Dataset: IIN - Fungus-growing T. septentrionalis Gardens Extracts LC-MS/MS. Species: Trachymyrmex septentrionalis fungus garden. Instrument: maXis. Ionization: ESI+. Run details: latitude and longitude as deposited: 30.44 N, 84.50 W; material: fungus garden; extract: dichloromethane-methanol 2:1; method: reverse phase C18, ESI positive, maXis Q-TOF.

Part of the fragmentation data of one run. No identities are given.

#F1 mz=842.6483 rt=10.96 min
294.978 = 69
323.142 = 40
331.257 = 61
336.981 = 56
338.936 = 61
358.227 = 68
363.159 = 90
375.287 = 58
417.183 = 65
444.950 = 44
469.195 = 52
477.317 = 44
503.234 = 40
521.254 = 45
565.245 = 208
566.197 = 43
566.248 = 56
576.444 = 52
600.369 = 54
606.394 = 41
619.417 = 57
620.392 = 54
665.495 = 42
673.954 = 65
730.537 = 40
732.526 = 39
745.484 = 42
785.732 = 54
797.613 = 38
816.593 = 54
839.291 = 65
840.379 = 55
840.628 = 279
840.692 = 56
841.010 = 58
842.641 = 999

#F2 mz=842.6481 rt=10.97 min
110.073 = 96
117.958 = 84
129.987 = 48
208.986 = 63
226.957 = 50
268.976 = 74
319.051 = 63
319.203 = 68
324.122 = 61
331.189 = 58
376.782 = 68
378.262 = 64
396.119 = 97
405.221 = 74
411.267 = 75
430.229 = 48
452.341 = 50
486.963 = 48
503.247 = 150
516.089 = 48
565.241 = 134
566.251 = 80
683.324 = 83
708.893 = 51
728.521 = 48
729.513 = 54
730.537 = 54
730.925 = 55
731.515 = 49
737.320 = 57
761.588 = 45
778.596 = 58
801.020 = 79
840.575 = 188
840.631 = 383
842.648 = 999

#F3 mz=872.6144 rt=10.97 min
178.991 = 999
200.950 = 581
279.104 = 445
323.219 = 763
360.108 = 954
362.940 = 681
408.280 = 627
417.192 = 791
480.321 = 654
570.903 = 391
588.986 = 472
593.277 = 291
594.241 = 382
595.131 = 745
601.432 = 581
664.883 = 581
664.990 = 491
667.601 = 382
691.044 = 254
735.469 = 590
758.952 = 718
759.582 = 482
772.574 = 418
800.981 = 436
804.977 = 518
805.490 = 418
805.562 = 563
807.013 = 445
810.554 = 400
825.502 = 500
853.594 = 309
867.642 = 264
870.746 = 436

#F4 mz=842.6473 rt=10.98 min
118.969 = 54
157.117 = 50
175.074 = 37
207.155 = 46
208.895 = 57
218.927 = 40
234.149 = 33
268.054 = 50
277.148 = 42
294.938 = 39
352.953 = 32
383.937 = 38
400.991 = 38
473.362 = 32
481.207 = 48
503.245 = 98
510.198 = 33
518.333 = 35
521.284 = 39
553.234 = 39
554.342 = 43
561.376 = 38
565.240 = 116
575.209 = 49
587.393 = 47
611.907 = 38
637.140 = 46
671.288 = 44
705.585 = 31
728.518 = 37
730.514 = 100
731.540 = 49
783.503 = 43
821.071 = 41
840.631 = 272
842.655 = 999

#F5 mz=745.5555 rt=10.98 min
195.000 = 112
216.923 = 61
232.017 = 90
271.340 = 59
298.215 = 78
314.075 = 72
347.277 = 47
348.180 = 61
355.095 = 60
368.067 = 50
521.298 = 91
522.318 = 78
523.327 = 58
530.949 = 67
575.394 = 58
599.466 = 65
608.261 = 83
633.423 = 266
633.457 = 315
634.433 = 36
635.968 = 62
641.629 = 67
664.584 = 67
681.011 = 37
705.033 = 47
730.909 = 36
742.545 = 36
743.471 = 49
743.521 = 97
743.559 = 110
745.565 = 999

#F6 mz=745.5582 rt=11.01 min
135.010 = 17
199.031 = 20
200.950 = 17
209.086 = 23
223.017 = 27
238.973 = 19
304.983 = 25
371.158 = 21
409.149 = 21
465.385 = 28
504.306 = 27
521.176 = 16
521.311 = 95
521.368 = 46
521.399 = 38
522.044 = 20
523.153 = 19
523.337 = 17
597.164 = 17
611.989 = 19
617.025 = 21
633.264 = 30
633.301 = 41
633.436 = 268
633.640 = 18
634.444 = 73
635.262 = 20
635.452 = 20
675.376 = 16
677.620 = 22
681.536 = 23
692.519 = 26
701.296 = 29
743.552 = 18
743.592 = 20
745.566 = 999

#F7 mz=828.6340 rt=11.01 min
158.965 = 79
170.085 = 91
179.102 = 166
186.050 = 76
191.117 = 100
204.962 = 68
207.101 = 126
221.080 = 68
222.164 = 76
225.149 = 100
267.138 = 83
280.161 = 86
312.990 = 76
320.269 = 76
330.183 = 84
351.208 = 106
389.231 = 114
391.283 = 999
392.281 = 420
393.305 = 71
423.123 = 84
488.378 = 76
575.420 = 102
576.442 = 135
577.432 = 71
588.382 = 101
601.012 = 90
661.188 = 71
690.992 = 77
702.521 = 100
716.524 = 108
759.592 = 168
766.025 = 79
770.617 = 68
824.642 = 86
828.633 = 882

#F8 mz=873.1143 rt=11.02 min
233.175 = 167
323.152 = 103
391.165 = 114
402.930 = 129
415.249 = 155
423.128 = 107
426.085 = 124
480.335 = 274
482.326 = 117
487.304 = 117
518.897 = 105
535.924 = 112
592.500 = 112
593.252 = 172
602.399 = 117
610.455 = 179
631.502 = 146
651.923 = 198
686.330 = 119
703.546 = 148
708.620 = 191
734.627 = 136
745.570 = 88
747.561 = 157
787.883 = 126
788.965 = 184
792.982 = 91
806.605 = 124
826.476 = 117
829.217 = 107
831.030 = 134
853.941 = 165
854.926 = 172
871.534 = 122
871.589 = 250
873.105 = 999

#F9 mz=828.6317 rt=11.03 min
107.957 = 33
151.070 = 50
195.126 = 34
207.127 = 81
210.078 = 103
221.089 = 35
223.153 = 39
254.076 = 48
255.146 = 43
267.150 = 91
337.112 = 36
349.196 = 49
349.268 = 61
351.189 = 40
378.268 = 95
391.280 = 625
392.289 = 159
407.006 = 51
464.293 = 47
520.168 = 43
575.375 = 29
575.424 = 142
576.435 = 68
577.421 = 40
604.372 = 31
681.270 = 29
716.535 = 49
717.489 = 31
741.528 = 46
746.570 = 34
757.566 = 39
760.493 = 33
761.590 = 29
771.578 = 55
825.639 = 67
828.635 = 999

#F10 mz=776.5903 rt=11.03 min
200.957 = 94
216.145 = 132
241.176 = 104
259.165 = 127
268.792 = 147
288.149 = 156
300.056 = 137
330.164 = 130
352.220 = 140
377.229 = 123
406.272 = 84
413.230 = 168
419.261 = 92
449.299 = 75
481.382 = 89
551.325 = 135
554.341 = 144
582.944 = 97
589.431 = 110
591.506 = 74
615.472 = 84
660.036 = 106
675.039 = 130
677.439 = 132
708.543 = 156
708.607 = 999
709.603 = 289
709.712 = 94
710.619 = 234
725.568 = 65
733.040 = 67
734.972 = 121
773.560 = 260
773.767 = 103
774.547 = 104
775.066 = 120

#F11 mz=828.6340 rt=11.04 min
115.072 = 45
166.086 = 51
179.090 = 48
194.126 = 119
195.119 = 43
207.112 = 52
207.135 = 210
210.081 = 52
222.157 = 161
259.137 = 45
295.017 = 58
323.160 = 55
349.246 = 83
361.277 = 56
362.980 = 56
378.273 = 66
379.265 = 44
379.308 = 85
391.283 = 966
391.364 = 65
392.239 = 45
392.289 = 234
393.371 = 70
394.278 = 56
395.013 = 40
463.288 = 55
480.326 = 56
505.270 = 44
575.425 = 174
576.429 = 75
576.465 = 47
578.437 = 44
690.667 = 40
720.625 = 66
756.937 = 42
828.640 = 999

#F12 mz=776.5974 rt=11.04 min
134.963 = 49
147.069 = 84
190.118 = 68
233.140 = 44
251.150 = 61
267.247 = 66
285.064 = 53
286.986 = 54
317.212 = 60
326.923 = 50
334.022 = 72
349.267 = 43
361.275 = 55
367.265 = 54
389.234 = 55
405.052 = 67
406.246 = 185
436.376 = 80
479.283 = 48
491.314 = 47
494.335 = 48
607.540 = 63
633.610 = 68
638.967 = 47
640.432 = 55
664.459 = 50
707.171 = 46
708.612 = 999
709.621 = 400
709.832 = 55
710.207 = 52
710.610 = 124
710.908 = 62
746.623 = 43
773.965 = 45
774.567 = 49

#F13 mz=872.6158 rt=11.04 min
226.957 = 179
234.011 = 228
240.962 = 189
247.950 = 163
255.885 = 260
289.044 = 244
412.996 = 260
418.248 = 199
517.189 = 238
522.974 = 150
532.993 = 384
556.535 = 101
563.083 = 241
590.993 = 173
608.026 = 130
610.399 = 225
610.470 = 534
611.413 = 130
622.974 = 150
633.501 = 104
665.526 = 257
682.869 = 179
694.613 = 257
740.602 = 215
745.006 = 186
762.016 = 225
783.536 = 176
786.988 = 150
804.161 = 212
805.045 = 147
828.961 = 228
853.073 = 147
866.918 = 215
868.760 = 127
869.472 = 247
872.619 = 999

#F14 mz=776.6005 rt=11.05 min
221.120 = 61
263.200 = 29
275.233 = 28
283.146 = 30
287.193 = 36
327.909 = 34
341.008 = 45
345.955 = 37
355.061 = 37
366.200 = 33
388.246 = 22
406.250 = 182
407.261 = 86
420.059 = 33
442.955 = 32
528.991 = 26
573.534 = 29
592.999 = 24
603.517 = 31
604.507 = 58
616.420 = 31
623.305 = 33
624.941 = 43
694.363 = 30
696.059 = 30
708.612 = 999
708.748 = 36
709.541 = 84
709.620 = 395
709.997 = 33
710.625 = 101
713.570 = 37
729.727 = 25
774.051 = 37
774.526 = 41
774.566 = 32

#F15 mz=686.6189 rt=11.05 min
123.099 = 202
153.156 = 117
170.960 = 108
210.030 = 121
218.275 = 206
245.220 = 219
248.982 = 108
251.245 = 156
252.275 = 167
252.967 = 156
260.884 = 104
264.269 = 100
265.258 = 117
268.263 = 999
285.051 = 129
286.279 = 104
364.972 = 146
408.982 = 181
451.018 = 169
465.283 = 100
481.166 = 138
530.051 = 102
552.449 = 102
596.267 = 106
645.012 = 104
650.606 = 236
658.372 = 127
668.554 = 165
668.616 = 296
670.907 = 90
683.273 = 115
683.463 = 209
683.537 = 225
683.586 = 90
683.610 = 100
684.529 = 115

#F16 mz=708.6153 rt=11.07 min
267.031 = 102
284.811 = 140
315.057 = 151
330.134 = 119
334.975 = 121
344.081 = 180
366.926 = 190
371.202 = 109
389.194 = 104
399.028 = 220
437.178 = 107
481.280 = 207
495.276 = 274
538.198 = 98
552.318 = 105
559.009 = 115
567.403 = 98
573.389 = 100
574.407 = 104
649.222 = 138
659.244 = 104
663.457 = 123
687.792 = 130
700.479 = 128
705.444 = 190
705.512 = 270
705.679 = 240
705.812 = 407
705.867 = 269
706.005 = 138
706.161 = 591
706.339 = 102
706.490 = 343
706.819 = 353
707.008 = 121
708.612 = 999

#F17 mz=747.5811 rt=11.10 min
169.059 = 17
205.008 = 8
237.132 = 8
263.156 = 8
273.046 = 13
320.234 = 12
328.029 = 8
391.138 = 10
501.277 = 10
505.315 = 10
521.273 = 18
521.310 = 34
522.310 = 8
523.326 = 49
524.330 = 28
525.343 = 8
590.470 = 13
611.272 = 9
613.513 = 12
633.442 = 64
634.377 = 11
634.437 = 15
634.611 = 11
635.457 = 118
635.536 = 8
636.231 = 9
636.458 = 83
637.465 = 19
638.451 = 10
639.985 = 13
662.961 = 8
725.184 = 8
733.717 = 9
745.466 = 8
745.563 = 202
747.580 = 999

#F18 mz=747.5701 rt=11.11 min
135.116 = 9
177.988 = 8
194.139 = 8
195.068 = 13
231.046 = 10
241.034 = 10
247.173 = 9
281.130 = 10
287.136 = 9
305.164 = 14
319.231 = 10
335.208 = 10
338.195 = 9
393.189 = 9
409.109 = 10
412.197 = 8
503.299 = 8
505.311 = 14
521.325 = 16
522.303 = 11
523.326 = 48
524.333 = 36
546.453 = 11
613.596 = 9
633.409 = 11
633.437 = 10
634.436 = 18
635.450 = 220
636.029 = 10
636.455 = 87
637.439 = 14
638.445 = 9
683.274 = 8
689.611 = 9
745.570 = 104
747.578 = 999

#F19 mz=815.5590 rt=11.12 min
217.107 = 91
267.079 = 86
319.227 = 75
362.175 = 124
408.965 = 188
451.941 = 126
472.978 = 69
499.372 = 88
514.986 = 97
535.369 = 91
542.991 = 75
562.433 = 82
594.415 = 130
599.321 = 75
609.350 = 97
612.913 = 135
612.984 = 90
634.447 = 77
650.559 = 82
655.195 = 111
676.658 = 79
681.292 = 188
683.304 = 124
701.585 = 133
702.059 = 122
705.519 = 146
708.638 = 97
745.568 = 197
745.608 = 170
746.565 = 153
747.581 = 999
748.579 = 382
748.620 = 283
749.586 = 131
812.560 = 124
813.644 = 117

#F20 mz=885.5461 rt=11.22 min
106.966 = 534
175.104 = 651
402.841 = 395
452.360 = 418
474.234 = 953
541.268 = 848
547.275 = 476
548.258 = 674
557.440 = 615
575.234 = 813
576.257 = 778
592.725 = 372
593.277 = 999
609.219 = 674
615.459 = 778
643.535 = 592
665.834 = 569
705.486 = 488
733.530 = 372
746.558 = 685
746.623 = 348
747.570 = 430
749.584 = 511
752.517 = 534
772.920 = 592
817.643 = 453
825.010 = 615
825.513 = 964
883.344 = 337
883.971 = 558
884.041 = 802

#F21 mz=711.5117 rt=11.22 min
307.147 = 62
331.201 = 101
331.267 = 97
374.323 = 79
396.301 = 145
401.261 = 97
409.387 = 81
471.393 = 107
477.116 = 126
495.246 = 60
496.205 = 69
496.287 = 88
497.246 = 106
525.444 = 47
543.510 = 72
551.316 = 72
552.328 = 57
561.155 = 122
625.984 = 91
642.972 = 116
643.531 = 999
644.520 = 435
645.338 = 71
645.527 = 128
647.014 = 88
652.985 = 87
665.477 = 66
671.018 = 59
708.613 = 128
709.170 = 200

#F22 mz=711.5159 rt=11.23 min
211.072 = 72
216.916 = 100
406.289 = 96
425.346 = 86
439.350 = 138
465.195 = 103
494.111 = 68
551.323 = 251
552.322 = 124
622.973 = 79
626.925 = 75
642.994 = 123
643.057 = 89
643.525 = 999
644.454 = 158
644.538 = 324
645.530 = 419
646.560 = 67
663.446 = 82
672.000 = 103
707.156 = 84
708.420 = 70
708.609 = 91
709.620 = 105

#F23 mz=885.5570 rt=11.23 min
281.084 = 54
284.989 = 61
337.105 = 41
446.918 = 54
473.155 = 70
483.137 = 75
490.295 = 52
516.252 = 55
520.343 = 63
547.286 = 44
560.990 = 95
565.464 = 72
577.261 = 60
614.478 = 76
617.507 = 55
642.237 = 48
646.844 = 96
669.021 = 62
717.421 = 56
748.515 = 41
748.578 = 104
752.516 = 60
752.986 = 43
779.958 = 56
781.570 = 52
804.054 = 80
810.814 = 53
822.982 = 43
825.543 = 42
826.568 = 56
827.544 = 59
828.569 = 61
829.545 = 75
842.966 = 41
879.959 = 102
885.570 = 999

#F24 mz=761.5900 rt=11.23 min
157.986 = 162
159.108 = 144
181.083 = 207
193.009 = 175
205.150 = 119
207.135 = 218
222.993 = 90
226.951 = 185
233.228 = 104
236.156 = 121
255.148 = 155
261.175 = 236
291.016 = 94
291.197 = 126
325.206 = 130
339.188 = 158
353.227 = 137
355.016 = 185
362.196 = 92
460.964 = 103
471.790 = 112
475.283 = 115
495.337 = 238
508.046 = 104
540.962 = 119
553.194 = 122
571.023 = 232
573.049 = 110
589.387 = 92
634.958 = 99
643.259 = 97
676.997 = 178
699.559 = 104
758.489 = 101
759.576 = 540
761.600 = 999

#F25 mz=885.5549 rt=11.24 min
217.088 = 507
263.069 = 395
286.992 = 529
427.987 = 537
443.055 = 529
474.227 = 358
496.888 = 388
515.201 = 418
548.284 = 477
549.232 = 783
575.252 = 581
593.251 = 350
593.285 = 358
607.244 = 485
608.222 = 403
611.398 = 477
631.207 = 447
645.596 = 626
654.482 = 418
675.937 = 388
678.955 = 686
681.304 = 462
725.826 = 671
727.592 = 649
745.587 = 432
747.555 = 857
750.579 = 447
751.073 = 373
751.379 = 522
815.526 = 418
816.561 = 403
825.513 = 999
827.458 = 492
827.566 = 350
843.659 = 567
883.364 = 567

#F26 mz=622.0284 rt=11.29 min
125.993 = 22
162.014 = 16
165.941 = 15
188.012 = 14
247.939 = 17
274.930 = 32
287.917 = 18
288.986 = 14
291.937 = 24
309.959 = 26
311.951 = 16
330.995 = 25
331.944 = 15
354.941 = 15
371.977 = 28
391.971 = 15
393.975 = 55
413.975 = 21
414.055 = 14
415.932 = 22
415.968 = 35
416.958 = 21
435.963 = 17
457.992 = 26
475.989 = 40
477.991 = 115
493.996 = 16
496.013 = 16
498.008 = 16
539.941 = 28
540.004 = 128
541.003 = 35
557.979 = 50
558.027 = 24
619.417 = 25
622.028 = 999

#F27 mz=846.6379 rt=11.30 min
115.962 = 88
150.983 = 73
200.951 = 63
276.948 = 66
292.982 = 60
297.096 = 52
301.923 = 77
325.216 = 39
346.134 = 45
371.085 = 92
458.340 = 41
499.320 = 85
501.375 = 67
539.362 = 77
568.159 = 100
570.258 = 67
608.995 = 68
613.054 = 61
622.339 = 50
626.235 = 43
640.906 = 52
643.536 = 40
649.102 = 43
689.055 = 65
703.007 = 50
717.404 = 50
736.470 = 52
762.008 = 59
782.086 = 42
788.972 = 93
789.322 = 67
842.644 = 75
843.171 = 39
843.507 = 66
843.679 = 73
846.645 = 999

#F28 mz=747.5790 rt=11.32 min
155.046 = 123
281.934 = 85
319.221 = 204
322.239 = 121
336.926 = 123
337.234 = 114
351.224 = 104
356.251 = 166
363.022 = 93
399.219 = 118
485.156 = 123
485.832 = 86
500.501 = 114
521.330 = 107
524.340 = 102
570.286 = 114
579.206 = 143
592.508 = 100
601.521 = 83
633.434 = 330
634.441 = 135
635.463 = 169
636.451 = 100
659.268 = 97
681.270 = 175
743.532 = 161
743.601 = 133
743.722 = 105
744.490 = 104
744.542 = 156
744.590 = 235
744.819 = 135
745.302 = 145
745.549 = 465
745.774 = 216
747.570 = 999

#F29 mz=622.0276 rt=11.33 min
117.956 = 13
167.995 = 13
191.961 = 14
245.923 = 19
247.924 = 12
269.106 = 17
269.993 = 12
287.937 = 16
313.940 = 15
331.952 = 27
333.957 = 21
372.939 = 14
393.966 = 80
394.972 = 14
395.960 = 17
413.980 = 14
415.968 = 30
437.027 = 13
455.985 = 24
457.029 = 15
457.982 = 18
475.984 = 20
477.014 = 16
477.984 = 88
478.988 = 16
539.900 = 13
540.000 = 194
540.057 = 21
540.993 = 18
553.282 = 18
557.941 = 15
558.010 = 52
559.985 = 12
619.393 = 20
620.364 = 20
622.021 = 999

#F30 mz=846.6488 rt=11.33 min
213.046 = 60
226.949 = 38
248.985 = 29
281.140 = 68
319.217 = 43
354.972 = 57
422.992 = 50
447.300 = 30
515.020 = 43
521.296 = 39
537.009 = 35
593.372 = 35
597.368 = 47
604.460 = 26
605.442 = 35
621.807 = 28
629.008 = 30
636.474 = 37
681.317 = 26
685.562 = 38
709.177 = 46
710.148 = 24
714.552 = 26
730.012 = 51
734.518 = 126
734.620 = 28
735.520 = 24
735.551 = 40
760.032 = 31
809.035 = 28
815.560 = 51
843.018 = 24
843.648 = 39
844.070 = 100
844.649 = 28
846.648 = 999

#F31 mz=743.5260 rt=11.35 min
179.165 = 156
226.941 = 117
231.161 = 111
267.966 = 117
286.902 = 65
303.848 = 195
319.225 = 168
373.045 = 99
378.932 = 81
431.337 = 118
435.038 = 147
459.309 = 87
461.951 = 81
472.802 = 101
493.366 = 101
524.243 = 106
563.468 = 120
566.972 = 120
574.954 = 129
605.099 = 124
634.434 = 161
638.483 = 127
675.513 = 64
678.421 = 74
682.016 = 95
683.034 = 80
697.611 = 80
697.940 = 124
704.024 = 120
708.656 = 94
729.174 = 122
740.501 = 117
740.837 = 127
741.107 = 90
741.571 = 308
743.526 = 999

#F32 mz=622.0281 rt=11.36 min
103.006 = 12
125.990 = 27
139.043 = 12
163.950 = 18
207.946 = 13
208.137 = 12
211.130 = 15
227.990 = 17
253.119 = 12
270.005 = 16
278.994 = 14
289.933 = 25
290.916 = 17
291.949 = 12
292.925 = 17
309.947 = 16
311.941 = 35
324.973 = 12
331.939 = 15
333.967 = 12
351.966 = 31
353.949 = 12
393.975 = 24
413.977 = 46
415.974 = 37
455.984 = 21
475.984 = 15
476.006 = 19
476.044 = 18
477.996 = 51
478.056 = 12
540.016 = 132
541.018 = 23
558.020 = 80
619.402 = 21
622.037 = 999

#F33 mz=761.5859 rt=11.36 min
174.952 = 67
279.184 = 86
280.195 = 111
307.189 = 170
353.224 = 81
356.100 = 86
415.008 = 61
423.060 = 108
423.362 = 78
424.983 = 125
426.747 = 61
436.330 = 69
449.350 = 153
464.348 = 111
538.983 = 88
576.387 = 86
589.421 = 95
590.451 = 88
593.028 = 77
615.486 = 108
635.007 = 153
635.471 = 78
646.487 = 98
649.447 = 88
658.968 = 77
671.511 = 91
693.070 = 77
700.546 = 69
701.499 = 138
701.573 = 89
717.998 = 78
721.956 = 81
759.534 = 202
759.584 = 494
759.904 = 116
761.585 = 999

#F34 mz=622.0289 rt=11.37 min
123.993 = 21
164.953 = 15
167.954 = 16
208.980 = 18
244.928 = 15
265.978 = 14
268.927 = 17
274.923 = 14
288.947 = 14
289.938 = 33
316.944 = 28
329.965 = 17
331.946 = 19
336.953 = 25
354.959 = 19
391.974 = 25
393.969 = 50
395.963 = 19
413.969 = 22
415.961 = 18
455.994 = 37
456.994 = 15
457.976 = 32
475.986 = 34
477.999 = 68
478.059 = 15
478.993 = 34
496.000 = 16
540.003 = 225
541.008 = 45
542.010 = 16
558.012 = 70
559.987 = 21
582.999 = 22
619.362 = 39
622.030 = 999

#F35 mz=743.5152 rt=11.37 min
149.134 = 395
151.147 = 709
175.038 = 685
223.094 = 401
241.066 = 956
266.947 = 438
289.130 = 358
319.223 = 999
321.239 = 820
333.206 = 444
336.223 = 456
361.099 = 444
362.285 = 358
400.998 = 382
469.200 = 450
604.963 = 302
626.413 = 524
633.457 = 598
650.222 = 160
659.925 = 259
673.526 = 407
675.080 = 308
676.276 = 567
693.433 = 339
725.495 = 530
740.113 = 345
740.970 = 321
741.290 = 407
741.365 = 278
741.582 = 759

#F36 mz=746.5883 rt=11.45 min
117.955 = 125
158.953 = 93
185.011 = 58
207.138 = 70
208.047 = 61
320.223 = 70
334.966 = 65
362.275 = 57
473.146 = 83
501.457 = 49
522.740 = 49
523.258 = 68
523.329 = 49
529.040 = 54
608.158 = 67
620.458 = 55
633.439 = 49
635.452 = 70
635.511 = 60
661.591 = 68
675.557 = 76
678.595 = 999
678.695 = 75
679.596 = 420
680.599 = 66
681.128 = 72
683.052 = 86
700.557 = 63
700.600 = 97
702.469 = 71
707.021 = 59
725.145 = 60
743.518 = 164
744.519 = 87
744.816 = 114
746.599 = 73

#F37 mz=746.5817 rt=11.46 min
319.221 = 71
335.196 = 43
362.277 = 45
378.203 = 51
398.244 = 59
406.361 = 43
458.079 = 31
587.501 = 68
633.435 = 57
657.029 = 40
672.973 = 37
678.606 = 999
679.553 = 54
679.613 = 263
680.621 = 135
682.977 = 42
700.580 = 103
704.566 = 40
710.132 = 67
724.868 = 109
743.447 = 71
743.527 = 378
743.575 = 166
744.062 = 170
744.510 = 206
744.558 = 94
744.617 = 38
744.842 = 113

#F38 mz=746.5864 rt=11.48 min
155.088 = 90
200.954 = 88
242.986 = 122
297.061 = 109
314.151 = 89
317.222 = 92
319.227 = 46
335.155 = 42
335.208 = 52
345.001 = 61
349.227 = 84
456.344 = 51
461.230 = 44
522.325 = 52
523.281 = 44
540.442 = 42
558.954 = 88
570.501 = 71
619.459 = 62
633.428 = 61
658.214 = 39
658.458 = 38
675.259 = 49
678.604 = 999
679.620 = 507
679.688 = 52
680.449 = 56
680.609 = 107
742.599 = 54
743.537 = 328
743.584 = 85
744.153 = 53
744.522 = 160
744.609 = 116
744.846 = 55
746.582 = 117

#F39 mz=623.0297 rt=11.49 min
185.884 = 92
204.971 = 114
227.119 = 89
247.928 = 115
269.945 = 127
284.154 = 96
285.963 = 95
289.942 = 127
300.027 = 118
306.886 = 102
311.936 = 102
312.005 = 90
330.013 = 101
351.966 = 102
352.953 = 104
353.939 = 96
391.969 = 86
393.972 = 343
413.984 = 189
415.976 = 271
416.955 = 152
421.154 = 101
434.972 = 99
455.987 = 272
467.127 = 92
475.862 = 117
475.992 = 170
476.087 = 87
477.986 = 294
535.218 = 118
540.005 = 999
540.092 = 117
541.010 = 235
558.009 = 259
606.116 = 99
621.404 = 148

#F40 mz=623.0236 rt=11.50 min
99.078 = 83
102.999 = 98
125.987 = 94
151.983 = 86
191.960 = 73
209.977 = 75
227.960 = 73
228.969 = 63
249.924 = 69
263.104 = 72
287.950 = 65
289.996 = 86
291.935 = 65
329.948 = 68
331.943 = 100
333.920 = 65
351.950 = 169
353.956 = 65
375.977 = 61
391.970 = 105
393.962 = 192
413.981 = 94
415.961 = 114
416.968 = 101
455.973 = 180
456.991 = 123
475.989 = 287
477.952 = 62
477.996 = 321
484.940 = 61
540.011 = 698
540.974 = 117
541.009 = 139
558.010 = 278
619.382 = 76
623.031 = 999
